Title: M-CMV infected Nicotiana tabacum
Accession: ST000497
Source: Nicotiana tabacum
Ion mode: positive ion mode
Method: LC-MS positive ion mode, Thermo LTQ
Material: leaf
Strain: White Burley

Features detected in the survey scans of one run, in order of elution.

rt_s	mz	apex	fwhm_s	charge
154	638.3	9.6e3	3	-
155	621.5	1.6e4	2	1
155	270.4	1.2e4	6	-
155	461.4	2.6e4	2	-
155	94.1	1.3e4	43	-
156	725.4	3.1e4	7	1
156	540.5	1.3e4	8	1
156	235.1	1.2e4	13	-
156	417.8	3.2e4	3	-
156	365.2	2.5e4	2	-
156	211.2	2.0e4	3	-
156	421.4	1.8e4	2	-
156	418.6	1.7e4	2	-
157	484.1	3.2e4	6	-
157	219.2	2.8e4	2	-
157	265.3	2.3e4	2	-
157	252.2	1.5e4	3	-
157	179.3	3.4e4	3	-
157	221.2	2.2e4	2	-
157	143.1	2.0e4	25	-
157	251.1	1.5e4	2	-
157	214.2	1.4e4	3	-
157	237.2	1.0e4	5	-
158	409.3	4.9e4	2	1
158	403.4	2.5e4	2	-
158	296.0	1.8e4	4	-
158	225.1	1.8e4	3	-
158	80.2	1.5e4	3	-
158	239.2	1.3e4	2	-
158	631.4	1.2e4	1	1
158	311.3	9.6e3	3	-
158	455.3	4.6e4	2	1
158	271.1	1.3e4	13	-
158	337.1	3.3e4	2	-
158	358.1	3.2e4	2	-
158	284.1	3.1e4	2	-
158	300.0	3.0e4	2	-
158	303.5	2.9e4	9	-
158	338.1	2.4e4	2	-
158	427.1	2.0e4	2	-
158	437.1	1.6e4	2	-
158	387.4	1.6e4	2	-
158	339.2	1.4e4	4	-
158	299.2	1.3e4	2	-
158	429.3	1.2e4	8	1
158	431.2	1.2e4	2	-
158	336.1	1.1e4	2	-
158	469.9	1.1e4	3	-
158	289.2	1.1e4	4	-
158	366.3	1.0e4	2	-
158	401.3	9.8e3	3	-
159	190.1	5.4e4	2	-
159	324.0	3.0e4	3	-
159	439.1	2.4e4	3	-
159	220.2	1.9e4	7	-
159	469.0	1.6e4	2	-
159	385.3	1.4e4	4	-
159	259.2	1.2e4	4	-
159	388.1	1.2e4	3	-
159	573.2	1.1e4	3	-
159	425.2	1.0e4	3	-
159	401.6	9.7e3	4	-
159	376.1	5.5e4	2	-
159	329.2	5.5e4	2	1
159	353.2	5.5e4	2	1
159	324.2	3.9e4	3	-
159	352.4	2.3e4	2	-
159	406.3	2.2e4	3	-
159	590.3	2.1e4	2	-
159	428.2	1.8e4	3	-
159	443.1	1.8e4	2	-
159	435.3	1.6e4	2	-
159	575.2	1.6e4	3	-
159	351.6	1.4e4	2	-
159	442.3	1.4e4	2	-
159	574.2	1.4e4	4	-
159	440.3	1.3e4	2	-
159	344.3	1.2e4	2	-
159	386.4	1.1e4	2	-
159	576.3	1.1e4	3	-
159	413.2	3.3e4	3	1
159	381.3	2.1e4	2	-
159	434.3	2.0e4	4	-
159	458.1	2.0e4	2	-
159	328.2	1.1e4	6	-
160	609.1	3.4e4	3	1
160	628.4	3.4e4	2	1
160	591.3	3.3e4	2	1
160	834.3	2.7e4	2	1
160	110.1	2.7e4	2	-
160	605.3	2.2e4	3	-
160	448.1	1.9e4	1	1
160	216.2	1.9e4	6	-
160	423.3	1.9e4	3	-
160	454.2	1.6e4	3	-
160	433.2	1.5e4	3	-
160	612.2	1.4e4	2	-
160	577.4	1.3e4	3	-
160	615.3	1.1e4	2	1
160	515.1	1.1e4	3	-
160	613.2	1.0e4	3	-
160	385.8	4.1e4	2	-
160	82.8	3.1e4	4	-
160	453.3	2.5e4	5	-
160	621.2	2.3e4	2	-
160	597.0	2.2e4	3	-
160	422.2	2.2e4	3	-
160	611.2	2.1e4	2	-
160	324.8	1.4e4	1	-
160	567.7	1.3e4	2	1
160	467.7	1.3e4	2	-
160	319.2	1.3e4	4	-
160	479.7	1.2e4	4	-
160	497.2	1.2e4	2	-
160	382.3	9.6e3	3	-
161	333.2	4.6e4	3	-
161	363.3	3.3e4	12	-
161	258.2	2.9e4	3	-
161	230.1	1.3e4	13	-
161	468.2	1.1e4	2	-
161	257.3	1.0e4	5	-
161	482.4	1.0e4	4	-
161	685.1	9.7e3	4	-
161	389.7	4.8e4	4	-
161	302.2	2.8e4	4	-
161	245.2	2.6e4	2	-
161	499.0	2.3e4	3	-
161	499.7	1.8e4	3	-
161	684.2	1.1e4	5	-
162	357.4	4.9e4	2	-
162	713.6	2.7e4	2	1
162	348.3	2.7e4	2	-
162	536.2	2.6e4	2	-
162	336.3	2.3e4	2	-
162	318.3	2.1e4	3	-
162	266.2	1.8e4	5	-
162	380.0	1.1e4	2	-
162	174.1	3.6e4	2	-
162	334.1	3.3e4	3	-
162	289.5	1.9e4	4	-
162	191.1	1.6e4	4	-
162	281.2	1.2e4	5	1
162	346.4	9.9e3	3	-
162	150.1	4.2e4	8	-
162	702.2	1.6e4	2	-
162	707.5	1.3e4	2	1
163	295.2	1.2e4	4	-
163	327.3	1.1e4	3	-
163	210.1	1.6e4	5	-
163	162.1	1.5e4	5	-
163	457.4	1.4e4	3	-
163	158.2	1.2e4	4	-
164	95.3	4.2e4	2	-
164	85.1	2.2e4	5	-
164	465.3	2.0e4	2	1
164	460.3	1.8e4	3	-
164	403.4	9.8e3	3	-
164	579.3	9.6e3	6	-
164	378.4	1.8e4	2	-
165	377.3	2.7e4	2	-
165	640.8	1.9e4	5	-
165	325.1	1.0e4	2	-
165	675.6	1.9e4	4	-
165	494.3	1.6e4	3	-
165	468.3	1.4e4	3	-
165	445.4	1.4e4	3	-
165	490.4	1.3e4	2	-
165	469.2	1.2e4	3	-
165	438.3	1.1e4	4	-
165	326.2	1.1e4	5	-
165	623.5	1.0e4	3	-
165	320.9	3.7e4	3	-
165	486.1	2.5e4	3	1
165	428.0	2.0e4	3	-
165	309.3	1.7e4	2	-
165	82.4	1.5e4	3	-
165	244.2	1.4e4	2	-
165	415.5	1.3e4	2	-
165	677.4	1.2e4	2	-
165	622.2	1.2e4	2	-
165	442.5	1.1e4	2	-
165	618.4	1.1e4	3	-
166	273.0	5.4e4	4	1
166	272.3	3.5e4	5	-
166	654.1	3.0e4	2	-
166	477.3	2.8e4	3	-
166	387.2	1.9e4	3	-
166	386.0	1.7e4	3	-
166	368.0	1.4e4	2	-
166	498.1	1.4e4	4	-
166	590.1	1.1e4	4	-
166	311.4	1.1e4	9	-
166	752.1	1.0e4	1	-
166	635.3	1.0e4	8	-
166	664.1	9.9e3	2	-
166	508.1	4.6e4	2	1
166	231.8	4.1e4	2	-
166	853.8	3.8e4	2	1
166	561.4	2.6e4	2	1
166	651.1	2.5e4	2	1
166	154.2	2.1e4	2	-
166	232.6	2.0e4	2	-
166	503.6	1.8e4	3	-
166	156.2	1.7e4	3	-
166	362.0	1.6e4	3	-
166	659.8	1.5e4	3	1
166	657.9	1.5e4	4	1
166	284.1	1.4e4	4	-
166	671.4	1.4e4	2	-
166	384.1	1.3e4	4	-
166	373.3	1.3e4	5	-
166	488.1	1.2e4	2	-
166	482.0	1.2e4	3	-
166	365.3	1.1e4	3	-
166	493.5	1.0e4	6	-
166	470.2	1.0e4	3	-
166	350.5	9.7e3	3	-
167	656.0	2.5e4	2	1
167	282.9	2.4e4	2	-
167	425.4	2.4e4	2	1
167	653.2	2.3e4	3	-
167	427.5	2.3e4	4	-
167	340.4	1.7e4	2	-
167	361.5	1.5e4	2	-
167	437.3	1.4e4	4	-
167	285.1	1.3e4	2	-
167	613.3	1.2e4	4	-
167	351.1	2.4e4	2	-
167	464.1	1.9e4	2	-
167	283.3	1.5e4	5	-
167	160.2	1.5e4	12	-
167	641.8	1.3e4	5	-
167	419.3	1.1e4	5	-
167	655.0	9.7e3	3	-
168	282.1	2.3e4	1	-
168	281.2	1.4e4	6	-
168	617.5	1.2e4	3	-
168	290.3	1.0e4	3	-
168	308.4	9.7e3	4	-
168	374.1	4.4e4	2	-
168	379.3	2.4e4	3	-
168	309.4	2.2e4	2	-
168	452.1	1.0e4	4	-
169	245.3	4.7e4	2	-
169	358.3	3.5e4	2	-
169	347.5	2.0e4	6	-
169	570.1	1.1e4	4	-
169	424.1	5.2e4	2	-
169	429.4	4.0e4	2	-
169	175.1	3.2e4	2	-
169	353.2	1.8e4	3	-
169	352.3	1.6e4	4	-
169	208.2	1.2e4	6	-
170	176.1	1.4e4	6	-
170	173.1	1.2e4	11	-
170	191.2	1.2e4	11	-
170	267.2	9.7e3	2	-
170	266.1	2.8e4	2	-
170	317.3	2.3e4	2	-
170	174.1	2.3e4	4	-
170	341.4	2.0e4	2	-
170	157.1	1.7e4	27	-
170	318.2	1.5e4	2	-
170	375.3	1.5e4	3	-
170	103.1	1.4e4	12	-
170	271.3	1.1e4	8	-
171	340.3	4.7e4	2	-
171	339.3	3.1e4	2	-
171	324.3	1.2e4	3	-
171	125.1	1.2e4	11	-
171	360.3	1.9e4	2	-
171	297.2	1.5e4	2	-
171	522.0	1.5e4	5	-
171	235.1	1.2e4	7	-
171	165.1	1.8e4	12	-
171	251.4	1.6e4	4	-
172	188.1	2.6e4	5	-
172	392.0	2.7e4	5	-
172	337.2	1.4e4	5	-
172	782.4	1.4e4	8	-
172	362.2	9.8e3	2	-
172	367.3	9.7e3	5	-
173	356.0	2.8e4	2	1
173	361.2	1.3e4	3	-
173	355.3	1.2e4	2	-
173	440.2	3.7e4	2	-
174	390.2	4.7e4	2	-
174	420.2	3.9e4	2	-
174	389.5	3.0e4	3	-
174	178.1	2.8e4	3	-
174	425.3	2.5e4	2	-
174	209.2	2.4e4	4	-
174	395.3	1.7e4	5	-
174	286.3	1.5e4	5	-
174	373.3	1.5e4	3	-
174	80.2	1.2e4	11	-
174	331.3	1.1e4	3	-
174	193.2	1.0e4	12	-
174	372.2	9.6e3	6	-
174	222.1	2.0e4	3	-
174	523.1	1.7e4	3	-
174	317.2	3.6e4	2	-
174	699.4	2.4e4	2	-
174	451.3	1.0e4	2	-
175	659.5	2.9e4	3	-
175	343.3	2.3e4	2	1
175	321.2	2.1e4	2	1
175	239.2	2.0e4	3	-
175	127.1	1.4e4	50	-
175	574.3	1.1e4	2	-
175	518.3	1.1e4	4	-
176	462.2	2.1e4	4	1
176	296.1	1.3e4	8	-
176	221.2	9.8e3	4	-
176	430.3	1.3e4	3	-
176	346.3	1.2e4	4	-
176	467.2	1.2e4	1	1
177	448.3	1.2e4	3	-
177	365.3	5.0e4	2	1
177	360.2	1.6e4	2	-
177	405.1	1.2e4	2	-
177	578.6	1.1e4	5	-
178	212.2	1.8e4	2	-
178	461.5	1.6e4	3	-
178	450.3	1.6e4	2	-
178	498.5	1.5e4	2	-
178	251.3	1.3e4	3	-
178	144.1	1.3e4	12	-
178	499.7	1.1e4	4	-
178	399.3	4.7e4	2	1
178	124.0	4.5e4	12	-
178	216.2	2.0e4	4	-
178	364.2	1.3e4	2	-
178	782.0	1.1e4	5	-
178	369.2	3.0e4	4	-
178	348.0	1.7e4	3	-
178	329.2	1.1e4	3	-
178	283.3	1.0e4	4	-
179	523.8	4.1e4	2	1
179	317.1	3.9e4	2	-
179	431.3	3.2e4	2	-
179	613.6	3.0e4	3	-
179	486.1	2.3e4	2	-
179	575.3	1.8e4	2	1
179	789.9	1.7e4	2	-
179	524.6	1.4e4	4	-
179	274.2	1.4e4	6	-
179	592.2	1.3e4	2	-
179	756.2	1.3e4	2	1
179	590.0	1.3e4	3	-
179	752.2	1.1e4	2	-
179	571.7	1.0e4	3	-
179	533.3	9.7e3	4	-
179	629.4	9.6e3	5	-
179	652.1	9.6e3	3	-
179	521.7	5.8e4	3	-
179	611.9	4.5e4	1	-
179	275.5	3.1e4	2	1
179	359.3	2.3e4	3	-
179	381.3	2.1e4	2	-
179	604.1	1.6e4	2	-
179	573.9	1.2e4	1	-
179	327.3	1.2e4	3	-
179	798.0	1.2e4	2	-
179	616.9	1.2e4	3	1
180	374.3	4.0e4	2	-
180	509.4	3.1e4	3	-
180	318.9	2.4e4	3	-
180	504.1	1.9e4	3	-
180	510.5	1.8e4	1	1
180	329.9	1.6e4	3	-
180	315.3	1.4e4	3	-
180	729.6	1.4e4	4	-
180	731.9	1.2e4	2	1
180	631.4	1.2e4	3	-
180	328.1	1.1e4	4	-
180	532.1	1.0e4	3	-
180	480.2	1.0e4	6	-
180	231.2	1.7e4	2	-
180	104.0	1.6e4	26	-
180	325.3	1.4e4	2	-
180	552.7	1.1e4	5	-
180	500.3	1.0e4	4	-
180	346.2	1.6e4	2	-
181	166.1	4.5e4	3	-
181	207.1	2.8e4	3	-
181	464.2	2.6e4	3	1
181	225.1	1.6e4	3	-
181	386.3	1.3e4	5	-
181	605.0	1.3e4	3	-
181	403.4	1.1e4	10	-
181	351.2	9.8e3	8	-
182	219.2	4.8e4	2	-
182	213.1	1.7e4	5	-
182	413.4	1.6e4	4	-
182	220.2	1.5e4	5	-
182	429.4	1.3e4	2	-
182	314.0	1.1e4	3	-
182	432.4	5.6e4	2	1
182	559.4	4.3e4	2	1
